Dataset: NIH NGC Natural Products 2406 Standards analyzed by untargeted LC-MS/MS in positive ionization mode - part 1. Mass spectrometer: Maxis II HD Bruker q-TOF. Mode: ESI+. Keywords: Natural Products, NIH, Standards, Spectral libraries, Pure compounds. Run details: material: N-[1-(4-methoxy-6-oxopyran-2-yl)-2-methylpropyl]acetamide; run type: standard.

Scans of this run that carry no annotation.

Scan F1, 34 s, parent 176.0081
mass <- c(76.9977, 85.9874, 86.0028, 86.9918, 87.9986, 95.0092, 95.9987, 104.0144, 116.0033, 125.0079)
i <- c(65, 67, 283, 174, 99, 999, 173, 380, 185, 78)

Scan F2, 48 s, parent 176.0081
mass <- c(76.9912, 86.0035, 94.9810, 95.0084, 96.0030, 104.0134, 105.0064, 107.0015, 116.0049, 125.0108)
i <- c(63, 124, 55, 999, 79, 442, 57, 74, 417, 120)

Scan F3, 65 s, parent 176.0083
mass <- c(86.0024, 87.9997, 95.0088, 96.0004, 104.0142, 116.0051, 116.9924, 117.9978, 125.0092, 146.0053)
i <- c(337, 59, 999, 88, 382, 326, 70, 85, 221, 172)

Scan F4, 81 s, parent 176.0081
mass <- c(76.9980, 86.0039, 86.9942, 95.0088, 95.9992, 104.0106, 116.0049, 118.9479, 125.0094, 146.0062)
i <- c(70, 367, 75, 999, 187, 261, 274, 53, 116, 129)

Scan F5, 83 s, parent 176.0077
mass <- c(86.0031, 86.9755, 86.9917, 92.0863, 94.9837, 95.0090, 95.9971, 104.0138, 116.0037, 125.0111)
i <- c(189, 57, 79, 57, 54, 999, 171, 502, 245, 77)

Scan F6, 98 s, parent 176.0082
mass <- c(86.0037, 86.9923, 95.0084, 95.9990, 104.0139, 107.0055, 109.9868, 116.0045, 118.9958, 125.0101)
i <- c(584, 141, 999, 115, 816, 86, 102, 472, 84, 152)

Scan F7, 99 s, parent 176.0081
mass <- c(77.9875, 86.0027, 86.9884, 95.0096, 95.0967, 95.9994, 104.0142, 116.0047, 125.0110, 146.0075)
i <- c(88, 171, 67, 999, 61, 212, 577, 199, 172, 182)

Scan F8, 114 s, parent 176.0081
mass <- c(76.9979, 86.0027, 86.9932, 95.0084, 95.9997, 104.0143, 116.0044, 118.0009, 125.0125, 146.0073)
i <- c(54, 264, 71, 999, 208, 719, 216, 63, 141, 111)

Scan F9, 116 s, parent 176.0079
mass <- c(72.9926, 76.9980, 86.0023, 95.0087, 99.0028, 102.9488, 104.0129, 116.0044, 125.0092, 146.0062)
i <- c(44, 87, 164, 999, 68, 51, 798, 330, 257, 226)

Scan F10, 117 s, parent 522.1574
mass <- c(121.0281, 122.0299, 131.0484, 187.0379, 235.0717, 279.0620, 307.0562, 308.0614, 325.0699, 343.0848)
i <- c(999, 103, 93, 247, 89, 346, 362, 117, 515, 200)

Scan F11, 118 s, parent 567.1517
mass <- c(79.0204, 219.0786, 235.0769, 237.0904, 238.0899, 263.0703, 281.0795, 282.0823, 291.0620, 309.0761)
i <- c(236, 194, 262, 999, 146, 345, 840, 187, 144, 629)

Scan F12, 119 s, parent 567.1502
mass <- c(79.0206, 145.0643, 215.0329, 219.0780, 237.0882, 253.0845, 263.0707, 281.0786, 291.0647, 309.0737)
i <- c(246, 155, 151, 492, 999, 154, 238, 743, 210, 633)
